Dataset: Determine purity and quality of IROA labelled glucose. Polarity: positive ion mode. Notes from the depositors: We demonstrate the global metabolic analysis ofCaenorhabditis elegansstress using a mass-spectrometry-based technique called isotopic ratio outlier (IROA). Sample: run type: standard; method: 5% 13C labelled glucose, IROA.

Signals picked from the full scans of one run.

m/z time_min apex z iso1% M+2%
185.983 2.25 1.4e5 - - -
97.969 2.25 1.3e5 - - -
126.972 2.25 1.3e5 - - -
262.165 2.26 2.0e5 - - -
236.222 2.26 1.5e5 - - -
114.055 2.26 1.5e5 - - -
100.039 2.26 3.3e5 - - -
124.531 2.26 3.2e5 - - -
193.099 2.26 1.5e5 - - -
113.986 2.26 1.3e5 - - -
284.153 2.27 1.6e5 - - -
413.266 2.27 1.6e5 - - -
299.126 2.27 1.5e5 - - -
201.185 2.27 1.4e5 - - -
186.185 2.28 1.8e5 - - -
185.989 2.28 1.8e5 - - -
169.159 2.28 1.6e5 - - -
151.064 2.29 3.1e5 - - -
206.064 2.29 1.8e5 - - -
126.956 2.29 1.7e5 - - -
153.058 2.29 1.6e5 - - -
153.956 2.29 1.6e5 - - -
142.991 2.29 1.4e5 - - -
163.940 2.29 1.4e5 - - -
233.153 2.29 1.3e5 - - -
190.993 2.29 1.9e5 - - -
181.122 2.29 1.4e5 - - -
169.086 2.30 1.8e5 - - -
99.056 2.30 1.6e5 - - -
112.076 2.30 1.5e5 - - -
211.077 2.30 1.8e5 - - -
712.235 2.30 1.7e5 - - -
151.078 2.30 1.6e5 - - -
108.039 2.30 1.5e5 - - -
108.081 2.30 1.4e5 - - -
87.526 2.31 2.2e5 - - -
89.045 2.31 1.6e5 - - -
151.039 2.31 1.5e5 - - -
94.046 2.32 1.8e5 - - -
102.128 2.32 1.5e5 - - -
324.217 2.32 1.3e5 - - -
237.185 2.32 1.3e5 - - -
182.962 2.33 1.4e5 - - -
116.534 2.34 1.5e5 - - -
145.086 2.34 1.4e5 - - -
83.537 2.34 1.3e5 - - -
151.050 2.34 2.5e5 - - -
217.159 2.34 1.3e5 - - -
133.043 2.35 1.9e5 - - -
89.034 2.35 1.8e5 - - -
113.986 2.35 1.3e5 - - -
126.990 2.35 1.3e5 - - -
123.035 2.36 2.0e5 - - -
163.998 2.36 1.7e5 - - -
185.983 2.36 1.6e5 - - -
197.059 2.36 1.5e5 - - -
105.055 2.36 1.5e5 - - -
186.076 2.36 1.3e5 - - -
136.038 2.37 1.9e5 - - -
146.997 2.37 1.3e5 - - -
133.064 2.38 3.8e5 - - -
151.089 2.38 2.9e5 - - -
133.075 2.38 2.3e5 - - -
89.051 2.38 2.1e5 - - -
223.109 2.38 1.4e5 - - -
237.185 2.38 1.3e5 - - -
257.147 2.38 1.7e5 - - -
180.087 2.38 1.5e5 - - -
169.047 2.39 1.8e5 - - -
223.094 2.39 1.9e5 - - -
152.071 2.39 1.5e5 - - -
152.115 2.39 1.4e5 - - -
185.104 2.40 7.6e5 - - -
151.064 2.40 2.9e5 - - -
151.020 2.40 1.4e5 - - -
179.040 2.40 1.3e5 - - -
253.033 2.41 1.5e5 - - -
151.078 2.41 1.4e5 - - -
133.064 2.42 3.0e5 - - -
160.973 2.42 2.2e5 - - -
171.085 2.42 1.5e5 - - -
217.159 2.42 1.5e5 - - -
190.090 2.42 1.4e5 - - -
151.020 2.42 1.4e5 - - -
236.222 2.42 1.3e5 - - -
159.117 2.43 1.3e5 - - -
153.074 2.43 4.2e5 - - -
284.152 2.43 1.6e5 - - -
145.059 2.43 1.6e5 - - -
271.263 2.44 1.4e5 - - -
133.055 2.44 2.4e5 - - -
116.107 2.44 1.7e5 - - -
133.064 2.45 3.6e5 - - -
173.052 2.45 1.6e5 - - -
102.049 2.45 1.5e5 - - -
124.076 2.45 1.3e5 - - -
157.981 2.45 1.3e5 - - -
151.064 2.46 3.0e5 - - -
140.115 2.46 1.3e5 - - -
239.162 2.47 3.1e5 - - -
229.216 2.47 1.8e5 - - -
164.064 2.47 1.4e5 - - -
227.086 2.48 1.5e5 - - -
177.014 2.48 1.4e5 - - -
146.039 2.48 1.5e5 - - -
97.969 2.48 1.4e5 - - -
133.043 2.49 2.1e5 - - -
89.507 2.49 1.8e5 - - -
105.046 2.49 1.5e5 - - -
94.066 2.49 1.4e5 - - -
147.045 2.49 2.1e5 - - -
184.485 2.49 1.7e5 - - -
219.027 2.50 1.4e5 - - -
201.185 2.50 1.3e5 - - -
137.091 2.51 1.9e5 - - -
142.991 2.51 1.5e5 - - -
88.048 2.51 1.5e5 - - -
151.089 2.51 2.0e5 - - -
226.129 2.51 2.0e5 - - -
413.266 2.51 1.9e5 - - -
519.139 2.51 1.7e5 - - -
133.075 2.51 1.5e5 - - -
153.956 2.51 1.4e5 - - -
218.139 2.51 1.3e5 - - -
225.097 2.52 1.8e5 - - -
139.531 2.52 1.6e5 - - -
197.059 2.52 1.5e5 - - -
150.037 2.52 1.5e5 - - -
143.034 2.52 1.3e5 - - -
151.075 2.52 4.2e5 - - -
151.064 2.52 3.1e5 - - -
169.159 2.52 1.7e5 - - -
712.235 2.52 1.5e5 - - -
167.029 2.52 1.4e5 - - -
123.035 2.53 2.2e5 - - -
145.086 2.53 1.5e5 - - -
152.115 2.53 1.5e5 - - -
117.037 2.53 4.6e5 - - -
184.100 2.53 1.8e5 - - -
201.008 2.53 1.7e5 - - -
221.074 2.53 1.4e5 - - -
151.050 2.54 2.6e5 - - -
284.153 2.54 1.4e5 - - -
157.981 2.54 1.4e5 - - -
94.066 2.54 1.3e5 - - -
151.065 2.54 2.5e5 - - -
163.940 2.54 1.6e5 - - -
181.086 2.54 1.6e5 - - -
180.087 2.54 1.4e5 - - -
197.103 2.55 2.0e5 - - -
208.944 2.55 1.5e5 - - -
133.043 2.55 2.0e5 - - -
89.034 2.55 1.8e5 - - -
219.027 2.55 1.5e5 - - -
121.029 2.55 1.4e5 - - -
83.537 2.55 1.3e5 - - -
217.003 2.56 1.5e5 - - -
151.078 2.56 1.5e5 - - -
91.025 2.56 1.5e5 - - -
262.165 2.57 1.8e5 - - -
233.153 2.57 1.6e5 - - -
226.128 2.57 1.6e5 - - -
324.217 2.57 1.5e5 - - -
152.071 2.57 1.3e5 - - -
116.534 2.58 1.7e5 - - -
154.998 2.58 1.7e5 - - -
148.060 2.58 1.5e5 - - -
164.115 2.58 2.2e5 - - -
199.206 2.58 2.1e5 - - -
190.090 2.58 1.8e5 - - -
217.159 2.58 1.4e5 - - -
179.040 2.59 1.3e5 - - -
100.040 2.59 3.9e5 - - -
299.126 2.59 1.6e5 - - -
136.038 2.59 1.5e5 - - -
102.049 2.59 1.4e5 - - -
167.074 2.60 4.5e5 - - -
133.064 2.60 3.5e5 - - -
221.074 2.60 1.6e5 - - -
218.139 2.60 1.5e5 - - -
99.056 2.60 1.4e5 - - -
237.185 2.60 1.4e5 - - -
151.021 2.60 1.4e5 - - -
131.071 2.60 1.3e5 - - -
182.029 2.60 5.3e5 - - -
185.190 2.60 2.5e5 - - -
125.961 2.60 2.4e5 - - -
102.055 2.60 1.9e5 - - -
185.984 2.60 1.8e5 - - -
94.046 2.60 1.8e5 - - -
138.136 2.60 1.5e5 - - -
182.962 2.60 1.4e5 - - -
106.992 2.60 1.3e5 - - -
97.969 2.60 1.3e5 - - -
186.981 2.61 8.7e5 - - -
181.988 2.61 2.3e5 - - -
114.055 2.61 1.6e5 - - -
89.051 2.61 1.5e5 - - -
112.121 2.61 1.4e5 - - -
102.971 2.62 3.9e5 - - -
